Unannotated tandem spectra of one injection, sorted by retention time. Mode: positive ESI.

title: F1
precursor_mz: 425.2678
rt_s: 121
msms:
  - [90.977, 17]
  - [157.825, 2]
  - [220.935, 14]
  - [288.924, 5]
  - [425.267, 100]

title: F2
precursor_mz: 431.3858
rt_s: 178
msms:
  - [84.089, 6]
  - [90.977, 100]
  - [158.965, 58]
  - [159.920, 6]
  - [226.952, 73]

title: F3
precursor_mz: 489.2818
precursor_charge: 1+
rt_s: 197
msms:
  - [89.950, 3]
  - [90.977, 22]
  - [254.010, 3]
  - [419.986, 3]
  - [421.294, 100]

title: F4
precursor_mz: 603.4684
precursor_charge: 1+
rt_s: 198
msms:
  - [321.211, 30]
  - [339.222, 100]
  - [357.233, 12]

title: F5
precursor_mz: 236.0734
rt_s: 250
msms:
  - [104.071, 39]
  - [141.001, 22]
  - [219.048, 100]
  - [236.073, 23]

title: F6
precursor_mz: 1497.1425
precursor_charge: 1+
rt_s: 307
msms:
  - [71.073, 9]
  - [71.086, 2]
  - [81.070, 4]
  - [83.086, 2]
  - [85.101, 2]
  - [86.097, 66]
  - [87.100, 5]
  - [95.086, 4]
  - [109.102, 2]
  - [123.117, 1]
  - [146.982, 95]
  - [147.986, 1]
  - [164.993, 1]
  - [198.090, 11]
  - [294.280, 2]
  - [465.240, 2]
  - [516.517, 2]
  - [517.519, 1]
  - [556.509, 93]
  - [557.512, 64]
  - [558.514, 1]
  - [575.506, 8]
  - [576.515, 8]
  - [597.487, 30]
  - [598.492, 19]
  - [680.501, 66]
  - [681.505, 47]
  - [721.480, 16]
  - [722.485, 16]
  - [739.576, 100]
  - [740.578, 83]
  - [772.598, 1]
  - [773.589, 1]
  - [780.555, 66]
  - [781.557, 60]
  - [782.556, 2]

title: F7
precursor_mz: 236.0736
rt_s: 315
msms:
  - [95.049, 11]
  - [104.071, 56]
  - [141.002, 24]
  - [219.048, 100]
  - [236.072, 8]

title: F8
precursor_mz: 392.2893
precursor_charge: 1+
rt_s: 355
msms:
  - [71.086, 14]
  - [72.089, 4]
  - [149.024, 100]
  - [150.027, 47]
  - [167.034, 14]
  - [168.038, 7]

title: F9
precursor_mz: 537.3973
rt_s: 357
msms:
  - [128.954, 1]
  - [216.791, 1]
  - [253.265, 1]
  - [254.249, 6]
  - [254.903, 1]
  - [271.277, 1]
  - [281.296, 15]
  - [282.280, 51]
  - [299.307, 13]
  - [309.329, 1]
  - [310.311, 6]
  - [327.339, 2]
  - [429.470, 1]
  - [537.397, 100]

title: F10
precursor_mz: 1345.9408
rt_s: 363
msms:
  - [73.937, 2]
  - [73.942, 1]
  - [327.079, 2]
  - [328.082, 1]
  - [383.142, 10]
  - [384.146, 11]
  - [385.149, 4]
  - [439.205, 31]
  - [440.208, 39]
  - [441.211, 20]
  - [442.216, 3]
  - [495.267, 62]
  - [495.389, 1]
  - [496.271, 100]
  - [496.334, 2]
  - [497.274, 59]
  - [497.359, 1]
  - [498.278, 14]
  - [551.237, 1]
  - [551.331, 32]
  - [552.334, 60]
  - [553.337, 39]
  - [554.339, 10]
  - [607.294, 1]
  - [607.394, 22]
  - [608.397, 50]
  - [608.508, 2]
  - [609.400, 41]
  - [610.403, 13]
  - [663.456, 29]
  - [664.330, 2]
  - [664.460, 91]
  - [664.562, 1]
  - [664.592, 2]
  - [665.463, 87]
  - [666.466, 30]

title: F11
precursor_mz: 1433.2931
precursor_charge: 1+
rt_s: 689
msms:
  - [80.957, 3]
  - [80.962, 2]
  - [93.037, 1]
  - [133.020, 1]
  - [191.768, 1]
  - [252.936, 2]
  - [361.310, 23]
  - [362.312, 5]
  - [727.638, 97]
  - [728.643, 100]
  - [1280.604, 2]

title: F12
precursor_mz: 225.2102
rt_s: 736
msms:
  - [88.112, 17]
  - [100.112, 5]
  - [102.128, 100]
  - [143.118, 2]

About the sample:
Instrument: Thermo Q Exactive Plus Orbitrap
Study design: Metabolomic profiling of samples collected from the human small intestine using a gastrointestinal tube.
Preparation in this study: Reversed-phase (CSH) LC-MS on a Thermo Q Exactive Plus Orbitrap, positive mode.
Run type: pooled QC
Data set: ST001794 GI tube dataset CSHpos
Repository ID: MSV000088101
